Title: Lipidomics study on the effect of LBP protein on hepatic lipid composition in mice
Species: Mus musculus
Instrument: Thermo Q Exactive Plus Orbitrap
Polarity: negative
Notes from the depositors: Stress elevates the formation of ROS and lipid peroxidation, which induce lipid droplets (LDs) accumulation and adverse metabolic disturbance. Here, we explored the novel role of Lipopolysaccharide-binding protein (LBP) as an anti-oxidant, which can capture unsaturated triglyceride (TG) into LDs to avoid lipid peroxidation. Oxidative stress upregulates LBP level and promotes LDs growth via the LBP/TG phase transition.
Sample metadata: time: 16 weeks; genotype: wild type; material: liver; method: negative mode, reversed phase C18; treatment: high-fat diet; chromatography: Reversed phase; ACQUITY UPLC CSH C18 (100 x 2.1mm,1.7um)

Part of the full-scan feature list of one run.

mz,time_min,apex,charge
777.8159,20.77,4.9e4,-
712.8333,20.80,1.3e5,-
392.8931,20.80,1.3e5,-
860.7762,20.80,1.1e5,-
301.5451,20.80,9.5e4,-
678.8111,20.80,8.7e4,-
876.7541,20.80,8.3e4,-
474.8498,20.80,7.8e4,-
673.8279,20.80,6.5e4,-
432.9233,20.80,5.4e4,-
398.8518,20.80,5.2e4,-
486.3489,20.80,4.8e4,-
451.8650,20.80,4.8e4,-
844.7991,20.82,1.2e5,-
780.8207,20.82,1.1e5,-
928.7683,20.82,1.0e5,-
546.8361,20.82,9.5e4,-
364.9360,20.82,9.1e4,-
688.8306,20.82,9.0e4,-
696.8566,20.82,7.7e4,-
542.8369,20.82,7.4e4,-
808.7669,20.82,6.9e4,-
689.8003,20.82,6.4e4,-
932.7696,20.82,6.0e4,-
316.0342,20.82,5.1e4,-
726.7978,20.82,3.9e4,-
363.9402,20.84,1.4e5,-
708.8243,20.84,1.3e5,-
404.9264,20.84,1.2e5,-
336.9394,20.84,1.0e5,-
770.7959,20.84,8.9e4,-
264.9326,20.84,8.2e4,-
746.7972,20.84,7.9e4,-
741.8150,20.84,7.4e4,-
519.8520,20.84,7.4e4,-
431.9272,20.84,7.2e4,-
740.7802,20.84,7.1e4,-
605.8417,20.84,6.6e4,-
464.8765,20.84,5.8e4,-
248.9510,20.84,5.4e4,-
448.8477,20.84,4.3e4,-
682.8113,20.87,1.2e5,-
796.7943,20.87,1.0e5,-
532.8639,20.87,6.7e4,-
394.8727,20.87,4.3e4,-
660.8202,20.89,1.7e5,-
478.8491,20.89,7.4e4,-
499.9144,20.89,5.6e4,-
289.1273,20.89,4.6e4,-
990.7356,20.89,4.5e4,-
410.8621,20.91,1.1e5,-
468.8319,20.91,9.5e4,-
786.7732,20.91,7.3e4,-
338.8758,20.91,5.7e4,-
604.8073,20.93,1.1e5,-
504.8619,20.93,1.1e5,-
656.8140,20.93,9.8e4,-
536.8191,20.93,8.6e4,-
393.8912,20.93,8.4e4,-
672.7936,20.93,8.2e4,-
488.8893,20.93,6.6e4,-
870.7367,20.93,6.1e4,-
411.8783,20.93,6.1e4,-
754.8203,20.93,5.0e4,-
713.8349,20.93,4.8e4,-
644.8469,20.96,1.9e5,1
728.8073,20.96,1.4e5,-
724.8046,20.96,1.2e5,-
628.8700,20.96,1.1e5,-
317.9149,20.96,4.7e4,-
602.8713,20.96,4.2e4,-
744.7804,20.98,7.9e4,-
582.8067,20.98,7.1e4,-
553.8255,20.98,5.9e4,-
802.7493,20.98,4.8e4,-
472.8307,21.00,2.4e5,-
540.8178,21.00,2.3e5,-
336.8565,21.00,1.9e5,-
384.8591,21.00,1.8e5,-
396.8894,21.00,1.2e5,-
608.8058,21.00,1.2e5,-
316.8727,21.00,1.1e5,-
676.7931,21.00,9.8e4,-
272.8335,21.00,8.1e4,-
386.8567,21.00,7.4e4,-
328.9017,21.00,5.1e4,-
248.8855,21.00,5.0e4,-
738.7622,21.00,4.8e4,-
702.8078,21.03,9.7e4,-
439.8335,21.03,4.6e4,-
215.0633,21.03,4.4e4,-
790.7781,21.03,4.3e4,-
560.8830,21.05,9.8e4,-
734.7627,21.05,5.7e4,-
227.9651,21.05,4.6e4,-
565.8490,21.07,4.0e4,-
400.8448,21.10,1.0e5,-
588.8347,21.10,8.5e4,-
270.8891,21.10,4.4e4,-
395.9052,21.10,3.9e4,-
521.8758,21.10,3.8e4,-
232.9206,21.12,6.6e4,-
272.9571,21.12,5.6e4,-
215.0236,21.12,4.6e4,-
534.8835,21.12,4.5e4,-
254.9372,21.12,4.3e4,-
748.8029,21.14,4.3e4,-
332.8577,21.19,9.7e4,-
466.8138,21.19,6.2e4,-
417.8520,21.19,5.0e4,-
225.8955,21.21,1.2e5,-
307.8539,21.21,1.2e5,-
262.8047,21.21,8.3e4,-
443.8286,21.21,7.8e4,-
213.0134,21.21,4.0e4,-
796.7320,21.24,3.9e4,-
513.3762,21.24,3.8e4,-
373.8604,21.26,5.2e4,-
243.0857,21.30,4.5e4,-
225.8955,21.35,2.2e5,-
228.7969,21.35,2.0e5,-
390.8685,21.35,1.7e5,-
349.8641,21.35,1.4e5,-
262.8046,21.35,1.3e5,-
270.7492,21.35,1.1e5,-
264.7649,21.35,9.7e4,-
534.8007,21.35,7.8e4,-
233.9285,21.35,5.8e4,-
205.0237,21.35,5.8e4,-
602.7884,21.35,5.2e4,-
207.9293,21.35,4.0e4,-
262.7670,21.37,2.1e5,-
239.9476,21.37,2.0e5,-
260.7701,21.37,1.6e5,-
252.7758,21.37,1.2e5,-
270.7990,21.37,1.2e5,-
272.7959,21.37,1.1e5,-
229.8724,21.37,1.0e5,-
268.7513,21.37,8.0e4,-
404.8435,21.37,7.2e4,-
207.9167,21.37,6.0e4,-
226.8086,21.37,5.4e4,-
225.9583,21.37,5.1e4,-
207.9742,21.37,5.0e4,-
670.7754,21.37,4.8e4,-
257.9174,21.37,4.5e4,-
309.1691,21.37,4.1e4,-
289.9360,21.42,8.2e4,-
556.8775,21.42,5.3e4,-
718.8516,21.42,5.2e4,-
299.2207,21.42,4.7e4,-
260.8715,21.42,4.3e4,-
290.9319,21.44,6.2e4,-
215.0236,21.44,4.1e4,-
242.9489,21.44,3.8e4,-
214.9982,21.47,1.1e5,-
842.7922,21.47,4.3e4,-
300.9083,21.49,4.6e4,-
215.0642,21.49,4.2e4,-
248.0546,21.49,4.2e4,-
493.8158,21.51,5.0e4,-
255.1946,21.51,4.3e4,-
796.7951,21.51,4.1e4,-
284.1928,21.51,4.0e4,-
225.1476,21.54,4.4e4,-
520.8288,21.54,3.9e4,-
330.8753,21.56,3.9e4,-
447.9060,21.58,4.4e4,-
352.7052,21.63,5.8e4,-
268.7511,21.67,9.9e4,-
229.9355,21.67,5.1e4,-
472.8307,21.70,1.9e5,-
349.8642,21.70,1.2e5,-
225.8953,21.70,1.0e5,-
307.8539,21.70,1.0e5,-
285.9065,21.70,9.7e4,-
233.9285,21.70,5.4e4,-
289.1273,21.72,4.6e4,-
262.9353,21.74,4.1e4,-
515.8929,21.74,3.8e4,-
718.7889,21.79,8.2e4,-
734.7624,21.79,4.8e4,-
302.8968,21.79,4.3e4,-
790.7787,21.81,4.6e4,-
240.9262,21.81,4.2e4,-
219.8435,21.83,9.3e4,-
252.7757,21.83,8.5e4,-
472.3330,21.83,4.6e4,-
229.9139,21.83,4.0e4,-
340.8332,21.85,4.3e4,-
608.8067,21.85,4.1e4,-
338.8568,21.85,4.0e4,-
318.8891,21.85,4.0e4,-
253.1426,21.88,4.3e4,-
214.9499,21.90,4.7e4,-
508.8124,21.90,3.8e4,-
404.8431,21.92,5.2e4,-
534.8000,21.92,4.3e4,-
217.1058,21.92,4.1e4,-
215.8358,21.92,3.8e4,-
